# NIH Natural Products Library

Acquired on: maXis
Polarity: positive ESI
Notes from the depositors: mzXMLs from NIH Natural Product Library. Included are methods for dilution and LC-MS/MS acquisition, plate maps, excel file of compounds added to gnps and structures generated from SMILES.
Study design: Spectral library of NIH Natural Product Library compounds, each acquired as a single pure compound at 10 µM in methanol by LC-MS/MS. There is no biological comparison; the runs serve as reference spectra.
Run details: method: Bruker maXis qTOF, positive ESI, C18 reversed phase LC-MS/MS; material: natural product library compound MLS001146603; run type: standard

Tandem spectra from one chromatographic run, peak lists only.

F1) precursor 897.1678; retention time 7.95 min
880.453 ... 27; 838.014 ... 19; 731.418 ... 50; 676.350 ... 27; 675.353 ... 36; 623.871 ... 20; 620.302 ... 42; 619.294 ... 54
566.223 ... 27; 565.253 ... 33; 564.232 ... 36; 563.226 ... 91; 563.038 ... 23; 537.147 ... 27; 535.350 ... 19; 527.294 ... 20
472.236 ... 22; 471.237 ... 25; 424.481 ... 20; 415.171 ... 26; 406.213 ... 20; 391.275 ... 19; 365.175 ... 20; 307.115 ... 18
231.100 ... 19; 219.183 ... 23; 217.107 ... 20; 205.115 ... 41; 179.062 ... 24; 163.161 ... 21; 163.113 ... 100; 159.088 ... 35
153.052 ... 27; 149.058 ... 43; 147.082 ... 33; 107.049 ... 29

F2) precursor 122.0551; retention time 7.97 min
108.077 ... 37; 107.870 ... 14; 107.075 ... 76; 106.068 ... 100

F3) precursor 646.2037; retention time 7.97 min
644.402 ... 27; 643.713 ... 25; 643.432 ... 48; 642.935 ... 46; 588.405 ... 28; 587.417 ... 32; 586.401 ... 69; 584.373 ... 26
573.968 ... 29; 563.856 ... 29; 532.289 ... 36; 526.394 ... 32; 479.427 ... 24; 475.301 ... 37; 474.288 ... 27; 460.726 ... 26
414.263 ... 28; 392.303 ... 38; 313.229 ... 30; 302.144 ... 25; 284.150 ... 27; 282.148 ... 26; 281.160 ... 24; 262.143 ... 89
244.136 ... 28; 235.139 ... 56; 234.152 ... 37; 223.095 ... 100; 216.138 ... 48; 205.080 ... 53; 189.125 ... 24; 187.074 ... 26
177.096 ... 29; 153.003 ... 25; 137.010 ... 30; 110.064 ... 23

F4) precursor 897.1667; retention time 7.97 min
894.821 ... 19; 824.478 ... 16; 824.387 ... 15; 676.362 ... 23; 675.343 ... 48; 620.335 ... 27; 620.297 ... 31; 619.297 ... 45
613.328 ... 15; 566.335 ... 19; 564.273 ... 21; 564.237 ... 32; 563.226 ... 97; 537.415 ... 19; 528.306 ... 17; 513.172 ... 15
457.194 ... 28; 416.186 ... 19; 415.180 ... 17; 391.287 ... 16; 367.151 ... 19; 365.202 ... 17; 351.112 ... 19; 295.064 ... 17
270.242 ... 17; 249.110 ... 19; 221.108 ... 17; 219.098 ... 16; 205.121 ... 31; 203.140 ... 15; 163.112 ... 100; 149.057 ... 37
144.030 ... 17; 121.066 ... 19; 107.068 ... 20; 107.050 ... 31

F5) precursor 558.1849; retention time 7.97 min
556.207 ... 48; 555.384 ... 43; 542.326 ... 57; 539.392 ... 43; 501.375 ... 54; 500.370 ... 88; 499.391 ... 57; 465.248 ... 46
463.314 ... 43; 461.405 ... 60; 447.245 ... 43; 446.246 ... 80; 446.164 ... 56; 404.242 ... 51; 388.242 ... 77; 371.190 ... 45
351.410 ... 48; 337.204 ... 56; 334.119 ... 44; 305.166 ... 83; 278.161 ... 48; 260.136 ... 48; 254.145 ... 75; 237.130 ... 70
236.135 ... 100; 235.802 ... 56; 198.975 ... 47; 193.115 ... 52; 190.125 ... 55; 189.109 ... 49; 184.887 ... 49; 180.137 ... 66
170.870 ... 64; 163.111 ... 47; 162.121 ... 42; 136.121 ... 57

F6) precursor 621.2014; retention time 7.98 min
619.440 ... 100; 619.133 ... 28; 618.549 ... 27; 618.506 ... 30; 618.412 ... 32; 617.396 ... 29; 584.881 ... 29; 584.313 ... 33
576.889 ... 33; 505.415 ... 37; 485.271 ... 28; 436.161 ... 27; 397.238 ... 37; 311.294 ... 35; 304.103 ... 31; 291.121 ... 27
262.092 ... 32; 246.207 ... 39; 220.181 ... 28; 219.177 ... 35; 203.140 ... 28; 196.169 ... 40; 185.885 ... 40; 166.096 ... 32
163.113 ... 26; 111.993 ... 29; 107.051 ... 39; 97.993 ... 35

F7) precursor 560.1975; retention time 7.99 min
558.368 ... 78; 557.413 ... 32; 503.326 ... 32; 502.378 ... 35; 501.376 ... 65; 500.373 ... 59; 498.338 ... 51; 448.273 ... 39
446.253 ... 39; 443.317 ... 36; 415.840 ... 33; 391.207 ... 56; 389.253 ... 32; 388.243 ... 54; 386.218 ... 40; 376.314 ... 35
331.200 ... 31; 315.978 ... 36; 305.175 ... 91; 279.094 ... 40; 276.126 ... 55; 254.133 ... 58; 239.005 ... 31; 236.127 ... 100
231.905 ... 43; 220.165 ... 34; 218.114 ... 52; 208.132 ... 32; 206.118 ... 34; 197.075 ... 36; 190.120 ... 62; 187.854 ... 30
175.959 ... 43; 163.120 ... 37; 162.131 ... 80; 107.086 ... 30

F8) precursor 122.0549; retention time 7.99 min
108.074 ... 60; 107.075 ... 48; 106.065 ... 100

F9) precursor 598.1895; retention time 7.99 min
596.503 ... 36; 596.385 ... 47; 596.365 ... 41; 595.378 ... 100; 595.332 ... 29; 579.367 ... 32; 571.132 ... 48; 561.881 ... 32
555.859 ... 42; 554.377 ... 44; 552.398 ... 40; 543.242 ... 30; 537.414 ... 30; 529.347 ... 31; 511.387 ... 29; 501.391 ... 33
412.203 ... 32; 365.228 ... 37; 349.189 ... 42; 329.236 ... 42; 315.182 ... 38; 312.284 ... 43; 283.255 ... 43; 279.104 ... 39
271.187 ... 30; 243.137 ... 42; 217.110 ... 45; 184.903 ... 29; 144.075 ... 61; 124.072 ... 50; 113.061 ... 31

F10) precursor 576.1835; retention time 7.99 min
573.434 ... 100; 573.395 ... 60; 573.322 ... 41; 573.280 ... 38; 570.286 ... 35; 552.354 ... 60; 538.785 ... 60; 537.238 ... 32
523.743 ... 41; 507.385 ... 31; 482.476 ... 51; 431.959 ... 34; 428.302 ... 37; 357.148 ... 44; 343.212 ... 31; 316.158 ... 33
274.082 ... 46; 197.115 ... 41; 155.090 ... 56; 141.130 ... 50; 129.985 ... 42; 125.023 ... 35

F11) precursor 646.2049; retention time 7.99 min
643.484 ... 39; 643.418 ... 32; 642.912 ... 37; 642.414 ... 35; 590.388 ... 53; 589.461 ... 34; 587.420 ... 56; 586.411 ... 72
576.386 ... 61; 529.297 ... 34; 485.677 ... 34; 474.286 ... 80; 396.274 ... 34; 391.311 ... 64; 389.178 ... 37; 356.220 ... 36
302.148 ... 37; 298.151 ... 32; 289.205 ... 34; 279.184 ... 37; 270.915 ... 44; 260.123 ... 33; 244.135 ... 41; 216.130 ... 59
193.054 ... 41; 189.131 ... 65; 173.014 ... 43; 164.111 ... 34; 161.059 ... 38; 159.116 ... 42; 153.999 ... 36; 153.010 ... 43
137.007 ... 100; 132.085 ... 34; 123.118 ... 34; 122.072 ... 37

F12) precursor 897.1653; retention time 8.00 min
876.405 ... 14; 767.335 ... 17; 731.441 ... 16; 711.281 ... 21; 685.096 ... 13; 677.376 ... 14; 676.361 ... 22; 675.350 ... 51
621.303 ... 13; 620.293 ... 21; 619.293 ... 55; 564.228 ... 19; 563.221 ... 72; 515.265 ... 12; 514.267 ... 14; 509.296 ... 12
478.336 ... 14; 457.183 ... 26; 436.409 ... 14; 415.183 ... 37; 351.126 ... 15; 337.126 ... 12; 321.867 ... 12; 250.113 ... 17
219.175 ... 19; 219.144 ... 14; 217.095 ... 14; 205.121 ... 21; 164.114 ... 16; 163.112 ... 100; 160.084 ... 14; 159.084 ... 18
150.073 ... 14; 149.059 ... 27; 147.057 ... 14; 107.050 ... 39

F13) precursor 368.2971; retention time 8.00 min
325.340 ... 58; 325.171 ... 89; 324.323 ... 100; 317.873 ... 65; 285.164 ... 58; 284.919 ... 65; 282.285 ... 77; 269.855 ... 10
263.130 ... 90; 206.106 ... 69; 169.094 ... 100; 161.093 ... 62; 141.076 ... 75; 135.004 ... 56

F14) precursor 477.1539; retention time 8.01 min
474.353 ... 5; 418.303 ... 6; 417.294 ... 12; 373.243 ... 5; 366.194 ... 7; 365.680 ... 5; 365.193 ... 41; 340.140 ... 5
306.175 ... 11; 305.166 ... 33; 294.038 ... 7; 261.151 ... 5; 193.048 ... 10; 174.128 ... 6; 173.115 ... 5; 172.065 ... 5
171.065 ... 38; 168.947 ... 5; 163.128 ... 5; 163.110 ... 8; 155.083 ... 5; 155.053 ... 6; 154.058 ... 22; 153.055 ... 100
143.944 ... 5; 136.042 ... 5; 135.045 ... 17; 132.988 ... 7; 126.066 ... 5; 125.062 ... 22; 123.085 ... 5; 118.044 ... 5
116.047 ... 5; 111.039 ... 5; 108.052 ... 5; 107.050 ... 12

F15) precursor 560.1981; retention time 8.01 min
558.451 ... 24; 558.369 ... 26; 501.376 ... 45; 500.359 ... 100; 498.362 ... 23; 461.818 ... 24; 450.292 ... 25; 449.272 ... 50
448.263 ... 23; 446.256 ... 44; 389.240 ... 49; 388.249 ... 66; 345.143 ... 23; 344.190 ... 22; 337.137 ... 24; 321.060 ... 22
303.158 ... 45; 276.111 ... 27; 274.095 ... 30; 269.175 ... 23; 255.158 ... 24; 254.137 ... 22; 237.129 ... 31; 236.119 ... 44
226.955 ... 23; 216.096 ... 24; 197.078 ... 32; 190.121 ... 28; 181.115 ... 38; 163.110 ... 42; 161.126 ... 26; 153.091 ... 25
135.080 ... 22; 121.097 ... 45; 107.080 ... 24; 106.063 ... 23

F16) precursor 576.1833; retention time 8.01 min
574.439 ... 63; 574.356 ... 43; 573.441 ... 100; 573.331 ... 40; 567.906 ... 37; 562.555 ... 42; 551.311 ... 40; 545.155 ... 50
535.245 ... 42; 505.328 ... 39; 477.321 ... 46; 375.195 ... 41; 331.221 ... 42; 327.126 ... 40; 302.047 ... 37; 279.113 ... 45
271.154 ... 45; 202.083 ... 40; 166.093 ... 61; 144.073 ... 38; 136.113 ... 36; 125.098 ... 39; 122.098 ... 45

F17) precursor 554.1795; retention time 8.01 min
552.382 ... 41; 551.629 ... 100; 506.340 ... 67; 498.346 ... 47; 477.318 ... 39; 466.686 ... 61; 446.251 ... 39; 442.839 ... 49
416.290 ... 40; 391.278 ... 44; 391.187 ... 41; 333.191 ... 41; 331.177 ... 47; 326.306 ... 86; 315.263 ... 45; 284.261 ... 41
269.864 ... 54; 236.116 ... 48; 233.949 ... 39; 231.115 ... 48; 221.093 ... 48; 218.117 ... 69; 215.079 ... 50; 208.128 ... 44
206.112 ... 57; 199.171 ... 39; 173.156 ... 69; 164.922 ... 43; 140.958 ... 50; 133.082 ... 41; 117.092 ... 45

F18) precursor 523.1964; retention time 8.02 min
521.290 ... 44; 520.391 ... 78; 503.692 ... 49; 501.167 ... 68; 489.421 ... 44; 483.289 ... 37; 482.301 ... 66; 482.270 ... 47
481.567 ... 25; 481.289 ... 93; 481.261 ... 100; 478.253 ... 35; 477.205 ... 44; 437.236 ... 59; 402.302 ... 84; 395.256 ... 50
386.188 ... 24; 383.100 ... 71; 371.162 ... 59; 369.863 ... 50; 363.403 ... 59; 330.244 ... 31; 320.105 ... 68; 303.917 ... 53
298.350 ... 43; 275.101 ... 49; 270.313 ... 40; 268.301 ... 68; 266.020 ... 38; 234.159 ... 57; 193.172 ... 63; 179.106 ... 59
159.865 ... 28; 158.981 ... 26; 97.926 ... 46

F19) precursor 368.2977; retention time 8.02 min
351.136 ... 79; 334.310 ... 65; 324.328 ... 67; 324.170 ... 85; 283.268 ... 98; 279.090 ... 73; 252.194 ... 65; 184.886 ... 92
165.068 ... 100; 147.918 ... 94; 114.088 ... 83

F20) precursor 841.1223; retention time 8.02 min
839.567 ... 40; 838.594 ... 25; 832.748 ... 25; 785.593 ... 28; 676.371 ... 26; 675.371 ... 24; 637.153 ... 34; 621.279 ... 26
619.300 ... 76; 598.399 ... 26; 564.232 ... 24; 563.226 ... 64; 482.288 ... 25; 415.160 ... 38; 343.145 ... 27; 329.268 ... 25
323.163 ... 44; 279.160 ... 26; 276.119 ... 27; 253.068 ... 25; 220.170 ... 25; 219.171 ... 40; 219.108 ... 28; 205.122 ... 31
201.052 ... 34; 196.093 ... 44; 179.114 ... 32; 167.115 ... 36; 165.142 ... 26; 163.112 ... 52; 160.074 ... 24; 159.084 ... 23
149.060 ... 24; 121.066 ... 24; 108.052 ... 23; 107.050 ... 100

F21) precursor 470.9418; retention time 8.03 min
469.397 ... 9; 469.347 ... 13; 469.282 ... 8; 468.463 ... 9; 453.770 ... 10; 397.157 ... 10; 369.216 ... 7; 325.375 ... 10
292.981 ... 10; 288.102 ... 9; 286.032 ... 8; 262.797 ... 9; 260.123 ... 7; 240.074 ... 10; 218.246 ... 8; 218.073 ... 7
208.077 ... 10; 204.084 ... 21; 185.928 ... 11; 184.892 ... 10; 172.145 ... 10; 172.115 ... 100; 155.110 ... 10; 153.053 ... 7
152.064 ... 10; 150.092 ... 11; 129.982 ... 10; 129.151 ... 12; 128.153 ... 14; 125.058 ... 9; 117.992 ... 11; 116.054 ... 86
106.099 ... 9; 100.938 ... 13

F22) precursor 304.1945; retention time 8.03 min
302.192 ... 22; 302.102 ... 21; 273.111 ... 21; 238.778 ... 47; 214.875 ... 35; 213.237 ... 92; 212.234 ... 100; 207.902 ... 28
142.066 ... 28; 130.087 ... 8; 110.846 ... 23

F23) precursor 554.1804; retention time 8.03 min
552.638 ... 100; 552.401 ... 28; 552.363 ... 61; 551.635 ... 55; 551.353 ... 66; 551.180 ... 34; 550.616 ... 41; 549.056 ... 34
513.247 ... 30; 498.329 ... 36; 421.247 ... 28; 414.947 ... 38; 392.269 ... 28; 391.278 ... 74; 369.247 ... 31; 298.346 ... 29
271.105 ... 64; 239.088 ... 30; 237.828 ... 28; 205.110 ... 36; 166.090 ... 37; 163.105 ... 31; 153.057 ... 31; 144.075 ... 40

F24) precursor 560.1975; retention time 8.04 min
558.431 ... 36; 557.387 ... 37; 523.665 ... 27; 503.398 ... 27; 502.374 ... 23; 501.355 ... 33; 500.360 ... 83; 498.358 ... 32
458.437 ... 25; 449.249 ... 28; 448.264 ... 100; 440.322 ... 26; 388.244 ... 37; 348.055 ... 23; 319.230 ... 27; 319.134 ... 30
305.164 ... 29; 276.127 ... 23; 255.947 ... 24; 254.136 ... 29; 239.085 ... 27; 236.131 ... 43; 234.112 ... 23; 226.137 ... 27
218.113 ... 36; 209.117 ... 24; 208.134 ... 25; 197.081 ... 38; 190.125 ... 25; 181.128 ... 32; 179.112 ... 34; 173.093 ... 23
162.143 ... 31; 152.924 ... 30; 151.076 ... 23; 105.069 ... 30

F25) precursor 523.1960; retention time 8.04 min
521.691 ... 18; 521.306 ... 54; 520.818 ... 33; 520.546 ... 31; 519.828 ... 55; 485.295 ... 30; 483.294 ... 37; 482.314 ... 41
481.280 ... 65; 477.222 ... 28; 449.135 ... 50; 431.397 ... 34; 419.900 ... 32; 390.282 ... 34; 367.211 ... 34; 311.283 ... 44
304.337 ... 54; 298.334 ... 49; 292.296 ... 21; 289.276 ... 17; 227.039 ... 39; 226.817 ... 44; 224.053 ... 39; 198.049 ... 46
185.890 ... 40; 184.892 ... 100; 131.162 ... 34; 130.159 ... 37; 127.092 ... 43

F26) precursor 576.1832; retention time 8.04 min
574.437 ... 38; 574.394 ... 44; 574.171 ... 28; 573.484 ... 24; 573.448 ... 100; 573.436 ... 44; 573.415 ... 94; 573.379 ... 58
533.342 ... 44; 532.249 ... 38; 527.370 ... 45; 502.247 ... 34; 489.324 ... 36; 488.321 ... 42; 477.375 ... 35; 411.149 ... 29
409.150 ... 40; 386.172 ... 41; 372.175 ... 37; 371.154 ... 23; 344.156 ... 33; 337.235 ... 25; 333.060 ... 29; 326.374 ... 45
313.294 ... 30; 239.079 ... 41; 221.187 ... 34; 216.134 ... 50; 183.065 ... 37; 155.070 ... 31; 119.047 ... 41; 109.099 ... 26

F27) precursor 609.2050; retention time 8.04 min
607.413 ... 100; 607.365 ... 57; 606.866 ... 35; 606.441 ... 45; 606.401 ... 41; 576.380 ... 52; 558.663 ... 57; 554.854 ... 38
547.262 ... 30; 542.245 ... 34; 505.324 ... 34; 497.290 ... 43; 475.363 ... 38; 474.357 ... 32; 470.252 ... 40; 465.328 ... 30
465.238 ... 30; 441.220 ... 38; 408.180 ... 46; 402.219 ... 54; 397.134 ... 46; 383.229 ... 38; 369.213 ... 35; 368.991 ... 39
341.055 ... 46; 334.183 ... 50; 329.235 ... 40; 310.318 ... 50; 299.069 ... 94; 283.255 ... 59; 282.281 ... 39; 281.062 ... 49
241.953 ... 45; 212.870 ... 40; 209.984 ... 48; 150.121 ... 57

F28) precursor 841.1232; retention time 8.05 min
839.548 ... 29; 837.499 ... 22; 793.495 ... 25; 783.561 ... 23; 711.294 ... 23; 675.359 ... 32; 621.305 ... 23; 620.293 ... 22
619.293 ... 59; 614.721 ... 25; 571.351 ... 30; 564.236 ... 32; 563.228 ... 71; 562.768 ... 23; 510.284 ... 22; 471.246 ... 30
415.181 ... 25; 351.263 ... 34; 339.117 ... 27; 311.293 ... 26; 297.158 ... 29; 280.085 ... 28; 277.145 ... 23; 269.126 ... 23
267.117 ... 25; 265.962 ... 25; 251.086 ... 24; 226.958 ... 52; 205.112 ... 28; 200.832 ... 25; 179.069 ... 25; 163.111 ... 29
157.012 ... 23; 149.060 ... 61; 134.994 ... 23; 107.050 ... 100

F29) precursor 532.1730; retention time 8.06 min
530.395 ... 90; 529.395 ... 100; 529.364 ... 83; 529.296 ... 61; 529.250 ... 46; 511.166 ... 52; 495.297 ... 93; 487.257 ... 46
485.341 ... 49; 482.380 ... 45; 477.231 ... 51; 410.834 ... 52; 375.202 ... 45; 365.098 ... 54; 364.706 ... 64; 319.098 ... 49
300.834 ... 74; 284.795 ... 54; 217.861 ... 55; 209.005 ... 51; 199.101 ... 57; 185.076 ... 52; 123.116 ... 57; 119.086 ... 43

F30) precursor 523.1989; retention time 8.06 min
521.288 ... 58; 520.486 ... 38; 507.420 ... 38; 505.305 ... 33; 503.295 ... 57; 485.273 ... 62; 483.272 ... 46; 482.292 ... 76
481.271 ... 38; 461.322 ... 41; 451.716 ... 45; 416.164 ... 45; 414.671 ... 39; 385.781 ... 36; 385.168 ... 49; 370.219 ... 64
369.211 ... 45; 362.187 ... 66; 353.217 ... 64; 344.799 ... 50; 335.815 ... 67; 331.739 ... 57; 313.358 ... 55; 311.286 ... 49
287.971 ... 37; 281.723 ... 59; 273.091 ... 38; 270.306 ... 100; 269.312 ... 49; 253.178 ... 58; 221.102 ... 55; 217.145 ... 42
215.059 ... 62; 199.174 ... 63; 184.884 ... 53

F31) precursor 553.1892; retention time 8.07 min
551.630 ... 82; 551.573 ... 26; 551.483 ... 53; 551.396 ... 33; 551.340 ... 51; 551.236 ... 26; 550.626 ... 100; 547.539 ... 28
545.764 ... 30; 469.381 ... 30; 466.213 ... 24; 426.323 ... 28; 398.213 ... 26; 392.301 ... 34; 392.262 ... 30; 391.275 ... 51
369.913 ... 30; 314.165 ... 31; 313.181 ... 25; 299.055 ... 25; 285.141 ... 25; 279.183 ... 33; 218.081 ... 30; 163.138 ... 24
150.126 ... 36; 144.073 ... 32

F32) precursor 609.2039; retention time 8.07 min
607.439 ... 100; 607.361 ... 54; 606.894 ... 96; 606.432 ... 75; 599.115 ... 55; 576.379 ... 59; 565.320 ... 61; 563.656 ... 54
553.322 ... 49; 551.339 ... 61; 536.311 ... 81; 441.246 ... 74; 441.223 ... 62; 421.234 ... 62; 416.014 ... 56; 413.266 ... 62
381.186 ... 61; 355.071 ... 56; 322.867 ... 64; 311.325 ... 54; 310.321 ... 87; 308.053 ... 91; 300.068 ... 65; 297.272 ... 72
287.002 ... 55; 283.273 ... 54; 283.252 ... 51; 280.065 ... 61; 269.864 ... 59; 246.122 ... 58; 221.084 ... 49; 220.108 ... 52
184.887 ... 59; 159.961 ... 64; 149.041 ... 97; 129.989 ... 59

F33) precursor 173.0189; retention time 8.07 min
160.101 ... 100; 159.091 ... 39; 158.089 ... 32; 157.089 ... 30; 156.081 ... 52; 154.061 ... 34; 146.084 ... 40; 145.082 ... 53
144.070 ... 36; 132.076 ... 34; 129.069 ... 34; 128.043 ... 50; 115.053 ... 38

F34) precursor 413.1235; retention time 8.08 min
411.338 ... 16; 411.306 ... 18; 410.451 ... 17; 396.416 ... 25; 372.167 ... 17; 366.403 ... 13; 365.310 ... 17; 365.250 ... 16
303.154 ... 24; 302.138 ... 39; 302.095 ... 25; 301.176 ... 18; 301.137 ... 97; 301.010 ... 15; 228.102 ... 23; 206.063 ... 17
189.993 ... 11; 189.014 ... 100; 171.025 ... 24; 171.002 ... 15; 140.144 ... 31; 129.989 ... 19; 116.057 ... 19

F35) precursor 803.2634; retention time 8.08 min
414.268 ... 28; 413.265 ... 100; 301.141 ... 16

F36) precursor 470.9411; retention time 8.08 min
469.372 ... 7; 469.312 ... 8; 468.471 ... 9; 468.282 ... 8; 417.249 ... 10; 366.380 ... 11; 362.237 ... 15; 362.206 ... 9
361.193 ... 23; 360.225 ... 10; 337.736 ... 8; 324.755 ... 11; 311.293 ... 11; 305.136 ... 31; 294.014 ... 10; 288.031 ... 8
253.986 ... 11; 250.062 ... 10; 249.098 ... 10; 249.068 ... 48; 229.101 ... 9; 208.082 ... 9; 207.967 ... 7; 180.847 ... 10
174.115 ... 14; 173.117 ... 23; 173.035 ... 8; 172.115 ... 100; 169.970 ... 9; 150.102 ... 11; 149.002 ... 10; 139.927 ... 10
133.098 ... 9; 116.052 ... 44; 111.127 ... 12; 109.884 ... 9

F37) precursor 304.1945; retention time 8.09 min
287.144 ... 18; 275.164 ... 8; 262.036 ... 5; 261.121 ... 21; 260.239 ... 17; 260.151 ... 20; 246.137 ... 13; 246.112 ... 20
214.248 ... 17; 213.238 ... 19; 212.236 ... 100; 168.970 ... 19; 150.998 ... 24

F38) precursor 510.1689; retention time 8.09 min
508.483 ... 37; 508.346 ... 29; 508.227 ... 29; 507.345 ... 26; 499.338 ... 31; 471.098 ... 30; 463.265 ... 43; 447.252 ... 26
442.751 ... 33; 437.798 ... 29; 413.271 ... 39; 388.966 ... 30; 371.169 ... 25; 293.096 ... 29; 289.167 ... 30; 283.138 ... 48
240.911 ... 50; 213.989 ... 33; 204.026 ... 28; 203.100 ... 36; 172.112 ... 31; 124.085 ... 61; 123.093 ... 34; 122.095 ... 100

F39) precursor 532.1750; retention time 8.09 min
530.405 ... 17; 530.336 ... 13; 530.262 ... 12; 529.451 ... 12; 529.412 ... 12; 529.376 ... 12; 527.246 ... 10; 495.296 ... 100
484.375 ... 11; 475.294 ... 14; 417.250 ... 12; 408.795 ... 14; 362.194 ... 10; 361.188 ... 13; 360.805 ... 19; 316.798 ... 12
314.154 ... 13; 307.132 ... 10; 305.133 ... 12; 301.179 ... 10; 271.154 ... 13; 263.830 ... 16; 196.997 ... 10; 186.868 ... 12

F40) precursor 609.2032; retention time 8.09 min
607.521 ... 43; 607.479 ... 64; 607.399 ... 42; 607.357 ... 26; 606.882 ... 100; 606.467 ... 51; 606.430 ... 41; 606.375 ... 41
606.121 ... 37; 605.494 ... 27; 605.415 ... 47; 590.572 ... 21; 576.892 ... 54; 576.404 ... 40; 538.401 ... 42; 523.396 ... 22
522.545 ... 67; 501.764 ... 46; 496.296 ... 46; 441.228 ... 25; 424.311 ... 36; 415.036 ... 38; 386.336 ... 23; 371.161 ... 43
351.181 ... 49; 299.069 ... 31; 283.285 ... 54; 282.264 ... 35; 242.950 ... 59; 223.139 ... 51; 217.007 ... 37; 198.935 ... 53
158.971 ... 64; 137.114 ... 49; 136.123 ... 67
